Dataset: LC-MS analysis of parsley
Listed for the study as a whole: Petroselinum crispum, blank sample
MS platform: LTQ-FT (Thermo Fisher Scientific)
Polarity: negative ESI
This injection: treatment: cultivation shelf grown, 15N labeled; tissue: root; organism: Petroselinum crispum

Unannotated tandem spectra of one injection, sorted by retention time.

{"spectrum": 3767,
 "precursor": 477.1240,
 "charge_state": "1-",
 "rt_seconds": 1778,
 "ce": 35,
 "Mz": [219.180, 236.986, 275.086, 293.205, 345.203, 432.142, 433.253, 434.055, 459.117, 460.139],
 "rel": [58, 14, 12, 16, 28, 100, 14, 29, 24, 13]}

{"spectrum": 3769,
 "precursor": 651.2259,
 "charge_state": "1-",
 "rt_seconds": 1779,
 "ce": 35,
 "Mz": [219.044, 431.228],
 "rel": [18, 100]}

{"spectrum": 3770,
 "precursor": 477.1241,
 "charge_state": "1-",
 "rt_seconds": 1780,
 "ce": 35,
 "Mz": [219.012, 274.016, 307.896, 345.162, 357.864, 431.219, 432.250, 434.220, 458.894, 459.799],
 "rel": [38, 12, 14, 17, 16, 30, 100, 30, 41, 24]}

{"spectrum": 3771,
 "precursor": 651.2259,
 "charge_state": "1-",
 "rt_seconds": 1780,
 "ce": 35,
 "Mz": [219.080, 220.165, 431.236, 432.295, 633.329, 634.252],
 "rel": [24, 11, 100, 99, 2, 3]}

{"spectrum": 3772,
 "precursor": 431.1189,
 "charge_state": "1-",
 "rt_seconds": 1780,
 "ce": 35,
 "Mz": [136.945, 138.015, 179.004, 191.031, 281.191, 293.130, 299.099, 300.085, 311.051, 387.213],
 "rel": [100, 9, 10, 3, 3, 5, 27, 3, 5, 2]}

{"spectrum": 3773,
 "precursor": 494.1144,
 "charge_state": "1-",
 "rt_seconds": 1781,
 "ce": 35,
 "Mz": [257.076, 272.963, 275.053, 285.321, 431.253, 446.958, 447.966, 463.043, 475.383, 476.183],
 "rel": [14, 9, 13, 5, 100, 10, 3, 7, 13, 4]}

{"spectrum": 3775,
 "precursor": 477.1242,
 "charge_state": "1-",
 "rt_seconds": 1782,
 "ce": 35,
 "Mz": [219.048, 309.217, 344.123, 431.423, 432.192, 433.255, 434.335, 459.333, 460.200, 460.847],
 "rel": [70, 18, 28, 28, 100, 45, 28, 69, 33, 17]}

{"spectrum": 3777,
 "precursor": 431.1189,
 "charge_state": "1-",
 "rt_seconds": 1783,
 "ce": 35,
 "Mz": [136.948, 137.925, 178.988, 191.087, 268.965, 281.151, 293.238, 299.066, 300.112, 311.061],
 "rel": [100, 7, 10, 4, 2, 3, 6, 24, 3, 5]}

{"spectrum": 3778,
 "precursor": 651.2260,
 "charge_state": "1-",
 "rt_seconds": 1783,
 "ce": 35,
 "Mz": [219.099, 220.177, 431.220, 432.316],
 "rel": [20, 11, 70, 100]}

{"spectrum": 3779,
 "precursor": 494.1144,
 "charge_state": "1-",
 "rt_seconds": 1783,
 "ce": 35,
 "Mz": [257.080, 271.865, 273.044, 275.013, 431.194, 433.721, 447.049, 448.248, 449.357, 475.414],
 "rel": [8, 5, 21, 16, 100, 8, 10, 7, 5, 23]}

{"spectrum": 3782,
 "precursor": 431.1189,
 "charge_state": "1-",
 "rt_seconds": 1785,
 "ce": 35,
 "Mz": [136.943, 138.047, 179.034, 190.977, 268.936, 281.203, 293.075, 299.183, 300.155, 311.179],
 "rel": [100, 8, 10, 4, 2, 4, 7, 25, 4, 5]}

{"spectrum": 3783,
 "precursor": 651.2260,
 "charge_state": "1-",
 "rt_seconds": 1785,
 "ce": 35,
 "Mz": [219.095, 220.050, 431.214, 432.197, 433.467, 633.300],
 "rel": [16, 6, 77, 100, 2, 2]}

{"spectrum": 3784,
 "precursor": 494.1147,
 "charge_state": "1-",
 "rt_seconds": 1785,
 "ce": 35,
 "Mz": [257.109, 271.057, 273.069, 274.003, 275.189, 285.224, 363.297, 431.208, 447.067, 475.441],
 "rel": [7, 7, 19, 5, 17, 16, 7, 100, 19, 31]}

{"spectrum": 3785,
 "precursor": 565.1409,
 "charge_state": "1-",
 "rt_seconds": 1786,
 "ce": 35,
 "Mz": [180.001, 357.199, 366.948, 431.267, 435.249, 477.206, 485.019, 521.116, 522.058, 547.083],
 "rel": [47, 100, 33, 61, 50, 55, 53, 35, 41, 83]}

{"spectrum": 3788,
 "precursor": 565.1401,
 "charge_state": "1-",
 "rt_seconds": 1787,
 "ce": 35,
 "Mz": [344.983, 357.313, 390.854, 409.327, 433.439, 435.293, 502.521, 519.251, 521.306, 547.215],
 "rel": [23, 100, 19, 26, 31, 22, 19, 39, 20, 75]}

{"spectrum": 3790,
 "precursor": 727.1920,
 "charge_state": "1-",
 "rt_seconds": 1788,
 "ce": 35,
 "Mz": [303.053, 321.094, 386.872, 405.093, 431.257, 521.100, 623.217, 685.180, 709.136],
 "rel": [3, 6, 8, 8, 2, 2, 5, 3, 100]}

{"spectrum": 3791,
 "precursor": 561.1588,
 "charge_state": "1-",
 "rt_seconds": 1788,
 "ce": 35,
 "Mz": [219.084, 431.209, 432.163, 515.113, 543.201],
 "rel": [5, 100, 2, 5, 2]}

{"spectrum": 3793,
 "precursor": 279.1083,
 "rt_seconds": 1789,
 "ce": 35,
 "Mz": [88.939, 101.039, 112.977, 116.998, 118.932, 130.987, 143.024, 159.091, 179.062, 233.067],
 "rel": [3, 7, 4, 100, 6, 3, 4, 5, 5, 2]}

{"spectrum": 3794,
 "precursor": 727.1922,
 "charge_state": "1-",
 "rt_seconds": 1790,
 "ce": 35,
 "Mz": [303.017, 321.183, 387.021, 405.084, 432.081, 521.105, 563.097, 623.369, 685.327, 709.179],
 "rel": [4, 6, 7, 6, 3, 3, 3, 11, 3, 100]}

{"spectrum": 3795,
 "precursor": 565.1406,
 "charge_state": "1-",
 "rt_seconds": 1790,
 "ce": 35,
 "Mz": [180.066, 345.153, 357.239, 403.226, 431.286, 435.213, 493.388, 505.523, 521.199, 547.293],
 "rel": [28, 27, 100, 26, 44, 89, 41, 30, 77, 74]}

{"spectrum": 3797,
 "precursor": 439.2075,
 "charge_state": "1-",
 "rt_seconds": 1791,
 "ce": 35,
 "Mz": [219.140, 220.093, 272.057, 277.049, 379.279, 380.201, 394.121, 396.052, 397.263, 398.274],
 "rel": [100, 41, 5, 4, 7, 6, 4, 6, 13, 20]}

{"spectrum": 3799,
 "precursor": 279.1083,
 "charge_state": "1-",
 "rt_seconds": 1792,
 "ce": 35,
 "Mz": [88.900, 100.960, 112.967, 116.905, 118.951, 142.969, 159.068, 160.988, 178.985],
 "rel": [6, 7, 9, 100, 7, 3, 6, 3, 9]}

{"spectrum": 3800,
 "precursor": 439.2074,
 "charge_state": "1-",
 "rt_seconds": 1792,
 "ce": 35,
 "Mz": [219.108, 220.204, 336.265, 379.320, 380.234, 396.350, 397.240, 398.365, 422.339, 431.126],
 "rel": [100, 88, 4, 7, 12, 6, 7, 12, 4, 6]}

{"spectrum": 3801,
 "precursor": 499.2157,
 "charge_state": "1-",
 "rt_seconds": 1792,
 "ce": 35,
 "Mz": [160.956, 218.984, 259.284, 279.197, 291.035, 323.349, 379.148, 453.173, 481.203],
 "rel": [8, 12, 2, 100, 3, 3, 2, 23, 6]}

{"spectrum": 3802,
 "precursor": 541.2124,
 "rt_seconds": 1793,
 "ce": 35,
 "Mz": [345.174, 361.276, 377.143, 379.185, 411.109, 439.179, 457.269, 475.297, 507.145, 523.145],
 "rel": [17, 27, 22, 15, 24, 15, 31, 79, 62, 100]}

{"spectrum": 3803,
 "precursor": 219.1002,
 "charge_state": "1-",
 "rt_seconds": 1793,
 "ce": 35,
 "Mz": [88.902, 89.992, 147.071, 148.078],
 "rel": [100, 51, 6, 9]}

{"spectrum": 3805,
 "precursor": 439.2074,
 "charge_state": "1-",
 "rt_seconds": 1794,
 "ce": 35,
 "Mz": [219.151, 220.160, 233.044, 349.033, 379.229, 380.259, 396.037, 397.707, 398.414, 422.253],
 "rel": [99, 100, 4, 2, 4, 14, 9, 3, 14, 7]}

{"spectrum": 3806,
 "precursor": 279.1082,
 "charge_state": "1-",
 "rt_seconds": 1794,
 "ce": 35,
 "Mz": [88.887, 98.975, 100.961, 112.988, 116.931, 118.977, 142.949, 159.024, 160.961, 178.867],
 "rel": [6, 3, 9, 8, 100, 6, 5, 6, 3, 5]}

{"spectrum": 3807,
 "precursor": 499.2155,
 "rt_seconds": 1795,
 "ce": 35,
 "Mz": [161.034, 219.145, 279.129, 382.976, 453.201, 454.697, 480.989],
 "rel": [6, 14, 100, 2, 18, 3, 5]}

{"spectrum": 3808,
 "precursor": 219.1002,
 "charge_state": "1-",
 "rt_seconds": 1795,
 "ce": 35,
 "Mz": [88.917, 90.043, 147.098, 148.018],
 "rel": [100, 52, 5, 9]}

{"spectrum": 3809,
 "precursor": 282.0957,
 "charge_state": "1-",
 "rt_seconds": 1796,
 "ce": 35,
 "Mz": [117.097, 117.980, 207.163, 209.906, 219.153, 235.972, 238.127, 239.162, 262.203],
 "rel": [7, 3, 2, 2, 100, 20, 5, 7, 4]}

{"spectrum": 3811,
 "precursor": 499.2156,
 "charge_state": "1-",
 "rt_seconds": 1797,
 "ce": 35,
 "Mz": [160.873, 219.210, 279.211, 281.314, 337.033, 409.383, 453.171, 481.163],
 "rel": [5, 28, 100, 2, 2, 3, 19, 8]}

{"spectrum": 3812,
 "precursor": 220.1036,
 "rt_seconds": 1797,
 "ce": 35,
 "Mz": [88.890, 89.969, 147.060, 148.062],
 "rel": [100, 49, 4, 10]}

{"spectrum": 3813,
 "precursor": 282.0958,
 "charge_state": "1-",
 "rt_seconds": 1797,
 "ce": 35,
 "Mz": [90.019, 97.002, 117.014, 219.068, 220.026, 235.930, 238.176],
 "rel": [2, 4, 2, 100, 4, 13, 16]}

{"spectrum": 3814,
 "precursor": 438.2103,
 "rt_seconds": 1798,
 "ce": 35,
 "Mz": [218.212, 219.075, 271.898, 282.958, 317.007, 350.153, 379.308, 394.096, 397.819, 420.291],
 "rel": [75, 100, 7, 9, 9, 13, 7, 11, 8, 23]}

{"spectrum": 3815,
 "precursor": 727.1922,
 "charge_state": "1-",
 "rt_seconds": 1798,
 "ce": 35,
 "Mz": [303.020, 321.103, 386.960, 388.124, 405.138, 623.330, 624.339, 709.261, 710.259],
 "rel": [3, 6, 8, 2, 8, 9, 5, 100, 47]}

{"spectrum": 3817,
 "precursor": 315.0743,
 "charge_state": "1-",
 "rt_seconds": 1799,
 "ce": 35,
 "Mz": [120.935, 151.973, 152.940, 164.930, 193.071, 271.116],
 "rel": [2, 10, 100, 2, 3, 2]}

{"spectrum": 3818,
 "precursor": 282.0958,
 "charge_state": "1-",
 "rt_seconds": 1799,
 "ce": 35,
 "Mz": [97.025, 117.967, 212.882, 219.170, 235.973, 251.075, 264.323, 266.202],
 "rel": [2, 4, 3, 100, 44, 4, 4, 8]}

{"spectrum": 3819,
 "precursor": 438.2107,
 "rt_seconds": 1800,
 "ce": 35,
 "Mz": [218.156, 219.152, 257.140, 272.072, 372.326, 384.219, 392.291, 419.344, 421.324, 424.432],
 "rel": [81, 100, 6, 16, 19, 6, 13, 10, 15, 9]}

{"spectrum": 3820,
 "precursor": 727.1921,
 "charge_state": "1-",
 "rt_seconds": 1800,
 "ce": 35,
 "Mz": [303.091, 321.122, 386.956, 388.130, 405.063, 581.264, 623.256, 624.363, 709.251, 710.289],
 "rel": [4, 12, 9, 4, 7, 2, 8, 5, 100, 52]}

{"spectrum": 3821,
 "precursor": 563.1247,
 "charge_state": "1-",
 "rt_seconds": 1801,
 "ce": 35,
 "Mz": [192.840, 355.131, 358.980, 431.307, 432.213, 433.278, 487.197, 516.783, 519.237, 545.045],
 "rel": [7, 100, 10, 18, 8, 15, 7, 28, 11, 7]}

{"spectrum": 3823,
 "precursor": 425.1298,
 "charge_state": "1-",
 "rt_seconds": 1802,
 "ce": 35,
 "Mz": [240.907, 243.121, 263.205, 309.032, 349.263, 373.145, 379.093, 381.135, 389.304, 407.143],
 "rel": [3, 7, 5, 6, 4, 5, 8, 100, 4, 12]}

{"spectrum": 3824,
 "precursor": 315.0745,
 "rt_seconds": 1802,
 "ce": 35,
 "Mz": [118.957, 152.123, 153.019],
 "rel": [2, 9, 100]}

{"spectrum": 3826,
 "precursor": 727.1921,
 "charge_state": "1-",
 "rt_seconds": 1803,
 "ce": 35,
 "Mz": [303.141, 321.074, 386.957, 405.217, 563.124, 623.185, 624.296, 685.477, 709.232, 710.305],
 "rel": [4, 3, 7, 7, 3, 15, 4, 2, 100, 40]}

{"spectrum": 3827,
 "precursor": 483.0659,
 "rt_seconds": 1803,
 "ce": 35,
 "Mz": [198.985, 233.048, 353.191, 373.224, 405.108, 416.401, 417.202, 439.142, 464.281, 465.250],
 "rel": [15, 5, 6, 34, 15, 7, 63, 100, 7, 22]}

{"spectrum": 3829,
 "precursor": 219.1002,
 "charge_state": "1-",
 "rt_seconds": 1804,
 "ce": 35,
 "Mz": [88.904, 146.986],
 "rel": [100, 13]}

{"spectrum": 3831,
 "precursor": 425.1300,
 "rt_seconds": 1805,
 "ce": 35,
 "Mz": [241.003, 263.167, 267.185, 295.190, 341.240, 351.143, 379.129, 381.115, 389.239, 407.227],
 "rel": [19, 31, 13, 12, 12, 24, 27, 100, 20, 45]}

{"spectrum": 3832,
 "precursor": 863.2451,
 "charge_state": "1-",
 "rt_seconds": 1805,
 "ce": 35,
 "Mz": [431.230, 432.209],
 "rel": [100, 10]}

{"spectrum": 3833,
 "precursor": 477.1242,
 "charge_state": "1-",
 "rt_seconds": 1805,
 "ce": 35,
 "Mz": [287.013, 297.079, 309.141, 345.029, 363.016, 391.188, 399.123, 433.299, 435.212, 460.962],
 "rel": [30, 17, 29, 38, 18, 36, 28, 100, 76, 92]}

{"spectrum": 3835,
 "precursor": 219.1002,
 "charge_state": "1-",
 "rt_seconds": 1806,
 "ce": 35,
 "Mz": [88.893, 146.983, 201.127],
 "rel": [100, 11, 3]}

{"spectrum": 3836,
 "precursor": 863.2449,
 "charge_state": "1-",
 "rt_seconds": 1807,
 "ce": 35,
 "Mz": [431.203, 432.236, 845.474],
 "rel": [100, 17, 2]}

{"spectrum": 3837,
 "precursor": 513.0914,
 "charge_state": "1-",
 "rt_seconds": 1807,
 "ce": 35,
 "Mz": [224.981, 373.122, 423.247, 495.308],
 "rel": [3, 100, 3, 2]}

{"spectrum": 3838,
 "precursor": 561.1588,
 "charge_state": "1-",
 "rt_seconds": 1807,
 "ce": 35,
 "Mz": [431.195, 515.097],
 "rel": [100, 4]}

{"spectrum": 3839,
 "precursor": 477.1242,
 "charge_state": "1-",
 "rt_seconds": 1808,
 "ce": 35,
 "Mz": [287.130, 297.203, 309.097, 345.238, 351.145, 357.142, 433.183, 435.256, 456.091, 461.405],
 "rel": [12, 14, 32, 23, 9, 11, 100, 77, 10, 29]}

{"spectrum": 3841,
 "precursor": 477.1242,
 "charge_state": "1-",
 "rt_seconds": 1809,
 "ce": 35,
 "Mz": [257.176, 314.950, 327.393, 397.354, 415.940, 430.260, 431.240, 433.043, 458.332, 459.397],
 "rel": [2, 2, 2, 3, 3, 3, 100, 12, 4, 5]}

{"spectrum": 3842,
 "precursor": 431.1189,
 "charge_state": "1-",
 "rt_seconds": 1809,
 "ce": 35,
 "Mz": [136.936, 151.050, 179.035, 191.126, 217.081, 277.085, 293.218, 299.116, 311.158, 337.202],
 "rel": [100, 3, 11, 3, 4, 3, 7, 23, 5, 6]}

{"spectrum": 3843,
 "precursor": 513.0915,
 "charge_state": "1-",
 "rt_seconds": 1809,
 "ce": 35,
 "Mz": [225.056, 373.162, 423.163],
 "rel": [4, 100, 4]}

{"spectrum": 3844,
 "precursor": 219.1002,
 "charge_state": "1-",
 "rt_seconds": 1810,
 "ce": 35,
 "Mz": [88.986, 147.050, 201.027],
 "rel": [100, 10, 7]}

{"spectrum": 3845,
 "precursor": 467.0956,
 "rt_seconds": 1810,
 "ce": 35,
 "Mz": [431.275],
 "rel": [100]}

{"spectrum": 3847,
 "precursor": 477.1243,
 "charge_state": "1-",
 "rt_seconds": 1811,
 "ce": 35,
 "Mz": [183.064, 242.998, 257.189, 345.032, 379.108, 431.239, 433.149, 457.396, 458.221, 459.316],
 "rel": [4, 6, 4, 6, 5, 100, 14, 4, 12, 6]}

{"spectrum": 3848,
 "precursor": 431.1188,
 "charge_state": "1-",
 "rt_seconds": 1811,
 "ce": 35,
 "Mz": [136.930, 179.041, 191.155, 277.186, 293.187, 299.255, 311.049, 319.183, 337.264, 387.210],
 "rel": [100, 9, 5, 9, 6, 23, 5, 5, 11, 5]}

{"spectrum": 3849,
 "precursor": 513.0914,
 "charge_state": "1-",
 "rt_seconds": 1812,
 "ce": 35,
 "Mz": [225.066, 373.133, 423.159, 495.390],
 "rel": [5, 100, 3, 2]}

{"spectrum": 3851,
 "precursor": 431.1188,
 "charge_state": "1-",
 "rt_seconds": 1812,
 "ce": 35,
 "Mz": [136.972, 138.058, 150.051, 167.966, 257.142, 283.094, 300.332, 301.192, 389.297, 415.260],
 "rel": [29, 16, 11, 23, 22, 9, 17, 100, 11, 63]}

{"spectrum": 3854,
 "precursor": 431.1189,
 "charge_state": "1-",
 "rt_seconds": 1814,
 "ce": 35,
 "Mz": [136.957, 156.967, 160.923, 179.089, 277.138, 293.216, 299.087, 311.249, 319.157, 337.203],
 "rel": [100, 8, 6, 12, 17, 7, 25, 10, 9, 29]}

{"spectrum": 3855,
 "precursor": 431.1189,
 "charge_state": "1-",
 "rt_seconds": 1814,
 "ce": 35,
 "Mz": [136.966, 138.026, 150.060, 168.035, 239.138, 257.179, 283.165, 301.091, 389.256, 415.151],
 "rel": [12, 9, 7, 27, 11, 20, 8, 100, 8, 60]}

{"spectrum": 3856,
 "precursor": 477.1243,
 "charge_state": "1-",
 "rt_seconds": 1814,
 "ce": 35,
 "Mz": [343.708, 403.203, 405.234, 431.101, 432.099, 433.690, 434.412, 458.389, 459.219, 460.217],
 "rel": [20, 16, 28, 28, 100, 24, 36, 16, 33, 18]}

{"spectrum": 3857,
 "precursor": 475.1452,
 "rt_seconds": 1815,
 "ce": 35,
 "Mz": [157.014, 172.928, 174.965, 214.955, 299.113, 369.186, 413.185, 415.242, 439.290, 457.197],
 "rel": [16, 12, 19, 11, 14, 9, 19, 53, 12, 100]}

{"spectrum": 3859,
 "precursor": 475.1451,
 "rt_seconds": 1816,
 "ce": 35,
 "Mz": [157.023, 173.036, 175.029, 214.873, 299.195, 369.240, 413.260, 415.281, 439.211, 457.281],
 "rel": [15, 12, 17, 10, 20, 11, 15, 44, 18, 100]}

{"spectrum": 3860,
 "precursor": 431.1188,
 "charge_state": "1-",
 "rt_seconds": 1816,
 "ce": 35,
 "Mz": [150.027, 166.965, 167.967, 169.051, 239.122, 257.021, 283.078, 301.101, 389.223, 415.223],
 "rel": [7, 8, 25, 11, 15, 17, 10, 100, 9, 66]}

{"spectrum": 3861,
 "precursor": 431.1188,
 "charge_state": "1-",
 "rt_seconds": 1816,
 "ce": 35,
 "Mz": [136.968, 157.017, 179.050, 217.108, 277.039, 299.115, 301.097, 319.175, 337.160, 413.294],
 "rel": [100, 8, 8, 10, 25, 25, 13, 18, 53, 8]}

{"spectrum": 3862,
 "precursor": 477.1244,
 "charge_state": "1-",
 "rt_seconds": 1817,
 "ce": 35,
 "Mz": [137.143, 309.067, 417.098, 431.273, 432.210, 434.013, 452.742, 458.256, 459.182, 460.094],
 "rel": [10, 14, 33, 70, 100, 13, 14, 13, 62, 26]}

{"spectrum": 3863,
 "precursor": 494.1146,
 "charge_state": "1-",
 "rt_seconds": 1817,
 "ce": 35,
 "Mz": [331.250, 363.135, 372.019, 422.274, 431.243, 432.280, 447.338, 448.160, 450.740, 475.683],
 "rel": [7, 10, 7, 11, 100, 7, 10, 11, 13, 24]}

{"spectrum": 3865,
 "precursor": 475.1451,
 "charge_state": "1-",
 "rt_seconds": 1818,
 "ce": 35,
 "Mz": [157.019, 173.131, 174.945, 299.064, 357.271, 395.356, 413.149, 415.233, 439.235, 457.265],
 "rel": [15, 11, 22, 11, 7, 8, 9, 38, 14, 100]}

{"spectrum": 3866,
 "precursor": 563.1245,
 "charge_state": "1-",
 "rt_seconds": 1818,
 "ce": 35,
 "Mz": [355.229, 431.145, 516.928, 519.199, 545.312],
 "rel": [18, 4, 4, 100, 5]}

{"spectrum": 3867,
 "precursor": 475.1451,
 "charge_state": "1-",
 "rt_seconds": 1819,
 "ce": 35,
 "Mz": [157.074, 172.986, 174.904, 214.903, 299.220, 413.242, 415.140, 439.295, 457.282, 458.251],
 "rel": [15, 12, 25, 8, 21, 11, 36, 11, 100, 19]}

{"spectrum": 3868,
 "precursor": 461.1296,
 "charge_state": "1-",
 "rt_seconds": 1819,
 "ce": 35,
 "Mz": [151.999, 166.943, 209.094, 279.253, 329.142, 341.056, 402.311, 403.276, 417.259, 443.166],
 "rel": [11, 85, 4, 5, 25, 9, 6, 100, 13, 15]}

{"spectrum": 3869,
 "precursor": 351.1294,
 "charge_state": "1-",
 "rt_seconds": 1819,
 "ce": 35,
 "Mz": [171.038, 189.046, 231.124, 261.058, 291.154, 305.103, 307.023, 321.292, 333.026],
 "rel": [5, 86, 12, 33, 100, 4, 3, 2, 6]}

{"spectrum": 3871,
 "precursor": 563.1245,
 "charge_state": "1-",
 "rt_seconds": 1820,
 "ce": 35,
 "Mz": [355.155, 433.315, 516.405, 519.223, 545.249],
 "rel": [24, 2, 2, 100, 2]}

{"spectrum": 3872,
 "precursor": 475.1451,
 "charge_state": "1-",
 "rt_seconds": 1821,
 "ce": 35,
 "Mz": [157.015, 172.982, 175.031, 299.194, 413.346, 415.230, 416.349, 439.184, 457.232, 458.164],
 "rel": [13, 19, 23, 16, 14, 50, 10, 14, 100, 30]}

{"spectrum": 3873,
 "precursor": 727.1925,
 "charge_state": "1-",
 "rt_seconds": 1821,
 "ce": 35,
 "Mz": [303.077, 321.136, 386.849, 405.170, 563.262, 581.205, 623.161, 685.275, 709.236],
 "rel": [5, 7, 7, 8, 3, 4, 8, 4, 100]}

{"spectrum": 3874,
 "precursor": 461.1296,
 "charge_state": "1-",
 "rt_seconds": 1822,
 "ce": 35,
 "Mz": [151.954, 153.096, 166.992, 209.019, 271.213, 293.186, 329.142, 403.216, 417.259, 443.174],
 "rel": [13, 5, 100, 5, 12, 10, 27, 59, 10, 14]}

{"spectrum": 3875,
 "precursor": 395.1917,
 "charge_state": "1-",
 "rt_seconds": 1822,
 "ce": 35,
 "Mz": [152.982, 215.199, 233.066, 307.247, 335.270, 349.202, 351.241, 377.113],
 "rel": [2, 3, 4, 2, 3, 100, 3, 7]}

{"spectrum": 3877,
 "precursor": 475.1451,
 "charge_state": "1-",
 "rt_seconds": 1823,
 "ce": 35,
 "Mz": [156.970, 173.034, 174.939, 299.105, 369.178, 413.232, 415.153, 439.330, 457.213, 458.308],
 "rel": [21, 15, 21, 17, 9, 11, 43, 12, 100, 28]}

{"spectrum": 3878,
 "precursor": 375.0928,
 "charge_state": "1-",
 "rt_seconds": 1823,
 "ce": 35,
 "Mz": [166.997, 211.213, 213.005, 231.269, 271.193, 288.879, 329.142, 331.246, 339.291, 357.169],
 "rel": [2, 3, 3, 4, 2, 3, 100, 8, 4, 18]}

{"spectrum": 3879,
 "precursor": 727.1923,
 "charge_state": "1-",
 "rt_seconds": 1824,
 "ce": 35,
 "Mz": [303.180, 321.085, 387.080, 405.068, 581.020, 623.229, 685.228, 709.301],
 "rel": [4, 6, 9, 6, 3, 9, 3, 100]}

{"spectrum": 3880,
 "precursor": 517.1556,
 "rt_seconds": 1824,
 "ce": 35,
 "Mz": [146.049, 161.031, 164.031, 179.083, 217.019, 277.091, 319.146, 337.128, 411.190, 499.220],
 "rel": [6, 4, 6, 100, 8, 13, 10, 23, 6, 12]}

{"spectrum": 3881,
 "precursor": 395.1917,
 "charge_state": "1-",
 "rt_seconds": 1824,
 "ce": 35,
 "Mz": [233.207, 279.051, 335.060, 349.258, 351.186, 377.312],
 "rel": [3, 5, 4, 100, 2, 6]}

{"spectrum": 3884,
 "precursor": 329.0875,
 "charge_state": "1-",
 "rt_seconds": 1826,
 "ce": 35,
 "Mz": [152.007, 166.993],
 "rel": [3, 100]}

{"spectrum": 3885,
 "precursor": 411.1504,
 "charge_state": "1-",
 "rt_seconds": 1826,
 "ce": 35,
 "Mz": [161.054, 169.046, 174.901, 235.054, 241.027, 279.222, 349.243, 351.242, 365.130, 393.170],
 "rel": [21, 21, 27, 56, 39, 40, 26, 56, 21, 100]}

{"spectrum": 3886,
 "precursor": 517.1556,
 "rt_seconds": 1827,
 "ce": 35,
 "Mz": [160.994, 164.051, 179.088, 217.081, 277.136, 318.963, 337.252, 383.227, 473.200, 499.275],
 "rel": [12, 19, 100, 8, 14, 10, 36, 4, 5, 10]}

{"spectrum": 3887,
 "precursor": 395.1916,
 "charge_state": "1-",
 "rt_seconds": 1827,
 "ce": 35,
 "Mz": [215.175, 233.145, 263.255, 275.122, 279.241, 335.240, 349.175, 351.186, 377.159],
 "rel": [5, 5, 3, 2, 5, 7, 100, 6, 4]}

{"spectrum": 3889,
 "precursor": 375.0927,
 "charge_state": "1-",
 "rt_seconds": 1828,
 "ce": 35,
 "Mz": [329.074, 331.112],
 "rel": [100, 2]}

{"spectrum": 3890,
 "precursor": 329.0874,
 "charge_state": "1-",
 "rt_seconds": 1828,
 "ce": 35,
 "Mz": [151.981, 166.957],
 "rel": [3, 100]}

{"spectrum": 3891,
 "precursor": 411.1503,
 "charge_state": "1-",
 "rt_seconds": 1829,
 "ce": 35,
 "Mz": [157.042, 161.087, 174.937, 235.154, 279.251, 331.387, 349.286, 351.205, 365.245, 393.282],
 "rel": [13, 22, 37, 100, 12, 11, 22, 56, 11, 92]}

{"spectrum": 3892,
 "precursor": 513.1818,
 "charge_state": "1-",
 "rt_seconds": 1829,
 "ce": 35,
 "Mz": [189.066, 231.121, 261.161, 291.126, 333.165, 351.179, 373.126, 375.151, 495.265],
 "rel": [11, 3, 5, 20, 3, 100, 5, 6, 2]}

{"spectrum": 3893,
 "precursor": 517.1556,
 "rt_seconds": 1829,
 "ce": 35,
 "Mz": [156.968, 160.914, 164.035, 179.026, 277.129, 319.161, 337.186, 429.255, 473.130, 499.187],
 "rel": [6, 11, 16, 100, 13, 13, 34, 4, 7, 9]}

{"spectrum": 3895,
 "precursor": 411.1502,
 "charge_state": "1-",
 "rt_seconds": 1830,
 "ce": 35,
 "Mz": [157.046, 160.930, 174.925, 235.080, 279.118, 293.156, 349.287, 351.255, 365.309, 393.177],
 "rel": [11, 18, 46, 56, 11, 8, 17, 47, 7, 100]}

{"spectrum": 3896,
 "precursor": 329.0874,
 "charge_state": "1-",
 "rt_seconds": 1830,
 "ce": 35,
 "Mz": [152.035, 166.970],
 "rel": [3, 100]}

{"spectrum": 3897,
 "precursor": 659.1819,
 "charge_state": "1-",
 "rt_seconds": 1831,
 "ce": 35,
 "Mz": [329.196, 335.274, 497.226, 613.075],
 "rel": [100, 3, 26, 2]}

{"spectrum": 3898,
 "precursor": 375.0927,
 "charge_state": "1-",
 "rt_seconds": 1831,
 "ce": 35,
 "Mz": [111.145, 112.028, 243.990, 315.053, 328.088, 330.229, 332.279, 340.324, 356.827, 358.330],
 "rel": [9, 7, 14, 5, 7, 100, 6, 12, 7, 8]}

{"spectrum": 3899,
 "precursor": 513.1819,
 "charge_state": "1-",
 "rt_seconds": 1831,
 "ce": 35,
 "Mz": [189.109, 231.110, 261.091, 291.112, 351.279, 373.176, 375.227],
 "rel": [18, 3, 4, 21, 100, 4, 8]}

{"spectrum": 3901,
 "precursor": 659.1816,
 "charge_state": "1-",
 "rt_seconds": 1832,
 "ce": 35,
 "Mz": [329.171, 335.180, 497.208],
 "rel": [100, 2, 14]}

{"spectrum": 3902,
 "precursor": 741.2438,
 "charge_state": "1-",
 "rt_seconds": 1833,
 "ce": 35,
 "Mz": [329.217, 411.335, 545.332, 584.110, 619.495, 649.109, 658.799, 679.414, 697.296, 723.309],
 "rel": [22, 100, 20, 9, 8, 13, 13, 14, 68, 21]}

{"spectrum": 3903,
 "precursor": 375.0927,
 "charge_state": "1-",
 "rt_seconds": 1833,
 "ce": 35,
 "Mz": [111.022, 212.159, 228.070, 234.026, 241.981, 297.025, 329.185, 330.206, 332.221, 358.247],
 "rel": [11, 4, 6, 3, 5, 7, 11, 100, 14, 15]}

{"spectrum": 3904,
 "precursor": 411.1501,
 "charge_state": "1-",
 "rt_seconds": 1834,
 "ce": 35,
 "Mz": [157.016, 161.046, 174.995, 235.065, 293.272, 349.229, 351.180, 352.294, 393.201, 394.301],
 "rel": [18, 15, 36, 89, 8, 26, 53, 8, 100, 15]}

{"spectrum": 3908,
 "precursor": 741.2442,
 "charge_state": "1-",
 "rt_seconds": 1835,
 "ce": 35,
 "Mz": [329.078, 411.356, 510.960, 560.884, 645.404, 681.871, 697.356, 705.500, 710.540, 723.250],
 "rel": [9, 100, 5, 4, 5, 4, 49, 3, 4, 7]}

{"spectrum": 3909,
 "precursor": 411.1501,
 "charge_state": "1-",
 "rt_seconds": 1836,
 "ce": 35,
 "Mz": [157.006, 160.975, 174.957, 235.061, 236.120, 349.195, 351.164, 352.189, 393.178, 394.269],
 "rel": [26, 20, 42, 97, 12, 27, 69, 13, 100, 22]}

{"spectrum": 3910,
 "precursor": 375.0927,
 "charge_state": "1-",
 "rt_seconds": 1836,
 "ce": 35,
 "Mz": [173.053, 189.037, 195.091, 256.089, 330.163, 342.157, 345.168, 353.737, 358.086],
 "rel": [9, 2, 3, 3, 100, 4, 6, 5, 13]}

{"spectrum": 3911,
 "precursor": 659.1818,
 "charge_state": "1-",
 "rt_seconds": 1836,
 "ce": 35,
 "Mz": [208.951, 329.127, 330.200, 336.141, 471.391, 490.993, 491.997, 497.292, 498.296, 614.059],
 "rel": [5, 100, 95, 5, 4, 4, 5, 13, 26, 7]}

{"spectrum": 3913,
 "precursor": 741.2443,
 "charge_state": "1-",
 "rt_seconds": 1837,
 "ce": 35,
 "Mz": [329.217, 411.155, 427.506, 581.375, 619.372, 693.494, 697.438, 719.338, 722.306, 723.385],
 "rel": [49, 84, 8, 16, 9, 9, 100, 7, 7, 17]}

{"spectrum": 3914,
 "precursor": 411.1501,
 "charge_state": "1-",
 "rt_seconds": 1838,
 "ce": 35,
 "Mz": [157.036, 161.030, 174.977, 235.172, 236.151, 349.150, 351.220, 352.266, 393.220, 394.199],
 "rel": [26, 18, 47, 86, 17, 24, 53, 16, 100, 17]}

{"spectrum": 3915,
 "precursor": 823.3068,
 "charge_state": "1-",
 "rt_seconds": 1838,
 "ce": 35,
 "Mz": [371.150, 411.283, 485.444, 493.574, 508.504, 778.626],
 "rel": [2, 100, 3, 3, 2, 3]}

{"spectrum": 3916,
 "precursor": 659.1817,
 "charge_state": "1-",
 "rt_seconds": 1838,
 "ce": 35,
 "Mz": [329.159, 330.154, 336.111, 481.261, 497.130, 498.094, 550.582, 570.642, 597.457, 642.429],
 "rel": [100, 72, 4, 4, 17, 25, 4, 5, 4, 4]}

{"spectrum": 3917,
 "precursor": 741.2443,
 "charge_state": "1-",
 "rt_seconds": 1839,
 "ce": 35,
 "Mz": [268.132, 347.202, 411.159, 412.279, 552.127, 686.997, 698.447, 699.524, 706.109, 724.308],
 "rel": [17, 14, 26, 100, 13, 15, 77, 15, 12, 85]}

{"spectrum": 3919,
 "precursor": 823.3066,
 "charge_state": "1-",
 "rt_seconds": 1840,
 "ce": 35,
 "Mz": [411.242, 484.970, 805.528],
 "rel": [100, 3, 4]}

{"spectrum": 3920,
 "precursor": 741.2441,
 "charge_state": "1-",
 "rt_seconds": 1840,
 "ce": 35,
 "Mz": [329.168, 330.106, 411.270, 412.444, 427.283, 466.348, 618.311, 698.284, 703.471, 706.437],
 "rel": [18, 27, 40, 46, 13, 9, 11, 100, 43, 10]}

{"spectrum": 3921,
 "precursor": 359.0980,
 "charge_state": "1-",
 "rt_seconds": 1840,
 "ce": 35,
 "Mz": [312.998, 315.101],
 "rel": [100, 4]}

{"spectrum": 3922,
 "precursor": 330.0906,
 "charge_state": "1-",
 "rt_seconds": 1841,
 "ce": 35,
 "Mz": [152.032, 152.981, 167.005, 167.992],
 "rel": [2, 3, 71, 100]}
